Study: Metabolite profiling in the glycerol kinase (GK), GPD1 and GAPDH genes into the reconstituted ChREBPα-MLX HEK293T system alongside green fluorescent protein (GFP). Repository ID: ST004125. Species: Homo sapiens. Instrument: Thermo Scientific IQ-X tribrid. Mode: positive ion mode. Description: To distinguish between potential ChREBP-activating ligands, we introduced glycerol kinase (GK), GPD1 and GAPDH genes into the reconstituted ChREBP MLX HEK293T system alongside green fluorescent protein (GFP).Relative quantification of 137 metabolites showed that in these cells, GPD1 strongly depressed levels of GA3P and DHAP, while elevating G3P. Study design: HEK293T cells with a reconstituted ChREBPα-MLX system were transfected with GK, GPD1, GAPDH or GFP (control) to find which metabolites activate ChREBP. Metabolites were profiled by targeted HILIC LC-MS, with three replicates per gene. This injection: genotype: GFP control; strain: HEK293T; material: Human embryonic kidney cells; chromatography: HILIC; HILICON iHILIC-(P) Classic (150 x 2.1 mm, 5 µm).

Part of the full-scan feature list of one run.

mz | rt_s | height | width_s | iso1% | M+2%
366.153 | 246 | 4.8e4 | 6 | - | -
206.103 | 246 | 3.9e4 | 11 | - | -
176.128 | 246 | 3.8e4 | 9 | - | -
226.144 | 246 | 3.8e4 | 27 | - | -
158.081 | 248 | 5.2e5 | 8 | 7 | -
342.170 | 248 | 2.3e5 | 8 | - | -
274.165 | 248 | 2.0e5 | 12 | 15 | -
88.112 | 248 | 1.5e5 | 39 | - | -
239.088 | 248 | 1.2e5 | 22 | - | -
455.218 | 248 | 1.1e5 | 16 | - | -
332.146 | 248 | 7.2e4 | 24 | - | -
87.055 | 248 | 6.7e4 | 12 | - | -
122.071 | 248 | 6.4e4 | 13 | - | -
111.055 | 248 | 5.8e4 | 27 | - | -
219.080 | 248 | 5.1e4 | 15 | - | -
284.332 | 248 | 4.5e4 | 18 | - | -
400.245 | 248 | 4.3e4 | 22 | - | -
210.076 | 248 | 4.2e4 | 9 | - | -
566.239 | 248 | 4.0e4 | 7 | - | -
210.113 | 248 | 3.8e4 | 21 | - | -
144.077 | 248 | 3.7e4 | 12 | - | -
195.996 | 249 | 3.6e5 | 6 | - | -
299.044 | 249 | 3.6e5 | 8 | 8 | -
201.124 | 249 | 3.1e5 | 9 | 9 | -
239.121 | 249 | 2.9e5 | 13 | 13 | -
715.305 | 249 | 2.7e5 | 9 | 34 | 16
753.260 | 249 | 2.6e5 | 10 | - | -
975.385 | 249 | 2.4e5 | 9 | 40 | 33
521.169 | 249 | 2.0e5 | 6 | - | -
211.970 | 249 | 1.3e5 | 9 | - | -
759.268 | 249 | 9.9e4 | 6 | - | -
275.075 | 249 | 9.6e4 | 6 | - | -
543.152 | 249 | 9.5e4 | 7 | - | -
285.066 | 249 | 5.7e4 | 15 | - | -
348.071 | 249 | 5.6e4 | 27 | - | -
488.181 | 249 | 5.2e4 | 15 | - | -
559.125 | 249 | 4.4e4 | 15 | - | -
239.129 | 249 | 4.4e4 | 16 | - | -
991.359 | 249 | 4.1e4 | 7 | - | -
737.286 | 251 | 6.8e5 | 9 | 30 | 18
85.076 | 251 | 5.7e5 | 9 | 5 | -
278.066 | 251 | 5.7e5 | 24 | - | -
103.087 | 251 | 5.4e5 | 9 | 4 | -
119.082 | 251 | 3.6e5 | 10 | - | -
126.103 | 251 | 7.7e4 | 18 | - | -
195.113 | 251 | 6.9e4 | 16 | - | -
953.403 | 251 | 6.7e4 | 9 | - | -
755.258 | 251 | 5.9e4 | 9 | - | -
110.071 | 251 | 4.8e4 | 16 | - | -
140.082 | 251 | 4.7e4 | 24 | - | -
280.063 | 251 | 4.5e4 | 15 | - | -
137.046 | 252 | 5.0e5 | 12 | 5 | -
192.069 | 252 | 1.8e5 | 9 | - | -
162.113 | 252 | 1.4e5 | 10 | - | -
297.160 | 252 | 9.6e4 | 9 | - | -
227.114 | 252 | 8.8e4 | 10 | - | -
129.102 | 252 | 8.2e4 | 10 | - | -
128.082 | 252 | 6.2e4 | 15 | - | -
404.172 | 252 | 6.1e4 | 9 | - | -
235.075 | 252 | 5.8e4 | 15 | - | -
128.118 | 252 | 5.5e4 | 12 | - | -
259.073 | 252 | 5.4e4 | 9 | - | -
275.047 | 252 | 5.3e4 | 7 | - | -
475.190 | 252 | 4.9e4 | 9 | - | -
167.070 | 252 | 4.3e4 | 9 | - | -
170.093 | 252 | 4.1e4 | 15 | - | -
275.106 | 254 | 2.8e5 | 9 | 9 | -
450.195 | 254 | 1.9e5 | 15 | 20 | -
112.087 | 254 | 1.0e5 | 16 | - | -
132.066 | 254 | 7.9e4 | 12 | - | -
87.092 | 254 | 7.3e4 | 16 | - | -
111.092 | 254 | 6.4e4 | 15 | - | -
408.198 | 254 | 4.8e4 | 7 | - | -
245.150 | 254 | 4.4e4 | 13 | - | -
213.124 | 254 | 4.0e4 | 7 | - | -
239.080 | 254 | 3.5e4 | 12 | - | -
197.129 | 255 | 6.9e5 | 7 | 8 | -
303.057 | 255 | 6.9e5 | 6 | 11 | -
279.060 | 255 | 6.3e5 | 22 | - | -
266.056 | 255 | 6.0e5 | 6 | 6 | 9
189.988 | 255 | 5.8e5 | 6 | - | -
276.145 | 255 | 5.4e5 | 15 | 10 | -
325.039 | 255 | 5.3e5 | 4 | 13 | -
250.051 | 255 | 4.0e5 | 10 | 7 | 5
466.198 | 255 | 3.7e5 | 7 | 16 | -
234.077 | 255 | 3.5e5 | 16 | - | -
192.102 | 255 | 3.4e5 | 10 | 10 | -
180.100 | 255 | 3.2e5 | 10 | - | -
190.108 | 255 | 2.9e5 | 22 | 12 | -
341.013 | 255 | 2.8e5 | 7 | - | -
86.060 | 255 | 2.0e5 | 21 | - | -
152.032 | 255 | 2.0e5 | 6 | - | -
221.092 | 255 | 1.6e5 | 7 | - | -
330.061 | 255 | 1.4e5 | 7 | - | -
291.049 | 255 | 1.3e5 | 6 | - | -
226.181 | 255 | 1.3e5 | 21 | - | -
319.031 | 255 | 1.3e5 | 6 | - | -
196.074 | 255 | 1.1e5 | 7 | - | -
476.064 | 255 | 1.1e5 | 10 | - | -
260.186 | 255 | 9.6e4 | 16 | - | -
